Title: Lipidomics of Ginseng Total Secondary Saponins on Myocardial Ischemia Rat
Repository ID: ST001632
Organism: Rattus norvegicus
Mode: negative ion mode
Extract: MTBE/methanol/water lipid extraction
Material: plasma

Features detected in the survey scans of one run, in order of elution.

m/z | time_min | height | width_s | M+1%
792.495 | 21.30 | 1.7e3 | 5 | -
885.552 | 21.32 | 1.9e3 | 19 | -
837.570 | 21.35 | 1.6e3 | 9 | -
836.522 | 21.37 | 1.4e3 | 10 | -
505.333 | 21.43 | 1.7e3 | 10 | -
742.500 | 21.44 | 3.1e3 | 58 | -
801.501 | 21.48 | 1.3e3 | 9 | -
967.667 | 21.48 | 1.1e3 | 14 | -
894.549 | 21.50 | 2.6e3 | 10 | -
713.455 | 21.52 | 1.3e3 | 31 | -
806.412 | 21.55 | 1.2e3 | 9 | -
941.640 | 21.57 | 1.9e3 | 10 | -
785.515 | 21.57 | 1.5e3 | 14 | -
837.571 | 21.61 | 1.3e3 | 13 | -
832.497 | 21.61 | 9.3e2 | 4 | -
830.564 | 21.63 | 1.4e3 | 14 | -
850.562 | 21.64 | 2.3e3 | 9 | -
742.500 | 21.66 | 3.0e3 | 11 | -
951.678 | 21.66 | 1.5e3 | 9 | -
801.503 | 21.72 | 1.5e3 | 10 | -
713.456 | 21.74 | 1.9e3 | 8 | -
740.472 | 21.74 | 7.9e2 | 12 | -
774.484 | 21.75 | 1.6e3 | 17 | -
805.478 | 21.79 | 2.1e3 | 13 | -
804.579 | 21.85 | 1.5e3 | 12 | -
905.579 | 21.88 | 2.6e3 | 49 | -
785.514 | 21.90 | 2.2e3 | 26 | -
870.551 | 21.90 | 1.2e3 | 12 | -
850.561 | 21.95 | 2.0e3 | 23 | -
779.520 | 21.95 | 1.6e3 | 16 | -
939.609 | 21.97 | 8.6e2 | 7 | -
885.552 | 22.03 | 1.7e3 | 47 | -
611.376 | 22.06 | 1.7e3 | 10 | -
717.478 | 22.08 | 1.5e3 | 60 | -
555.304 | 22.10 | 2.2e3 | 20 | -
941.640 | 22.10 | 2.1e3 | 35 | -
855.583 | 22.17 | 2.5e3 | 14 | -
801.502 | 22.19 | 1.2e3 | 13 | -
713.457 | 22.19 | 9.7e2 | 15 | -
774.483 | 22.21 | 1.7e3 | 11 | -
878.594 | 22.21 | 1.5e3 | 13 | -
505.333 | 22.23 | 1.8e3 | 30 | -
805.478 | 22.28 | 1.3e3 | 9 | -
745.484 | 22.36 | 1.7e3 | 21 | -
611.377 | 22.37 | 2.3e3 | 5 | -
859.693 | 22.37 | 1.9e3 | 5 | -
951.679 | 22.41 | 1.6e3 | 11 | -
967.669 | 22.41 | 1.1e3 | 15 | -
555.303 | 22.50 | 1.8e3 | 9 | -
781.462 | 22.50 | 1.5e3 | 10 | -
966.664 | 22.54 | 2.5e3 | 15 | -
837.570 | 22.56 | 9.2e2 | 7 | -
774.483 | 22.59 | 2.1e3 | 71 | -
611.377 | 22.59 | 1.7e3 | 37 | -
839.598 | 22.68 | 1.6e3 | 9 | -
941.639 | 22.79 | 1.9e3 | 30 | -
779.521 | 22.83 | 1.5e3 | 4 | -
894.547 | 22.85 | 2.2e3 | 30 | -
742.500 | 22.90 | 4.0e3 | 12 | -
749.525 | 22.92 | 2.2e3 | 13 | -
413.279 | 22.92 | 1.4e3 | 12 | -
792.495 | 22.94 | 2.2e3 | 7 | -
785.515 | 22.98 | 1.8e3 | 11 | -
779.521 | 23.03 | 1.2e3 | 9 | -
859.693 | 23.07 | 1.9e3 | 34 | -
713.453 | 23.08 | 1.1e3 | 14 | -
717.479 | 23.10 | 1.3e3 | 9 | -
413.279 | 23.12 | 1.2e3 | 16 | -
911.537 | 23.16 | 1.1e3 | 11 | -
850.561 | 23.19 | 1.7e3 | 11 | -
781.462 | 23.23 | 1.6e3 | 19 | -
806.414 | 23.28 | 9.3e2 | 8 | -
611.377 | 23.34 | 1.6e3 | 8 | -
745.485 | 23.36 | 1.6e3 | 10 | -
785.516 | 23.38 | 1.7e3 | 12 | -
713.495 | 23.41 | 1.0e3 | 12 | -
878.594 | 23.43 | 1.4e3 | 9 | -
717.478 | 23.45 | 1.5e3 | 17 | -
905.579 | 23.52 | 2.2e3 | 75 | -
555.304 | 23.52 | 2.1e3 | 59 | -
850.561 | 23.52 | 1.7e3 | 9 | -
725.510 | 23.54 | 4.4e3 | 23 | -
885.552 | 23.56 | 2.0e3 | 60 | -
836.566 | 23.59 | 2.2e3 | 20 | 56
505.333 | 23.70 | 2.0e3 | 12 | -
774.484 | 23.72 | 1.7e3 | 11 | -
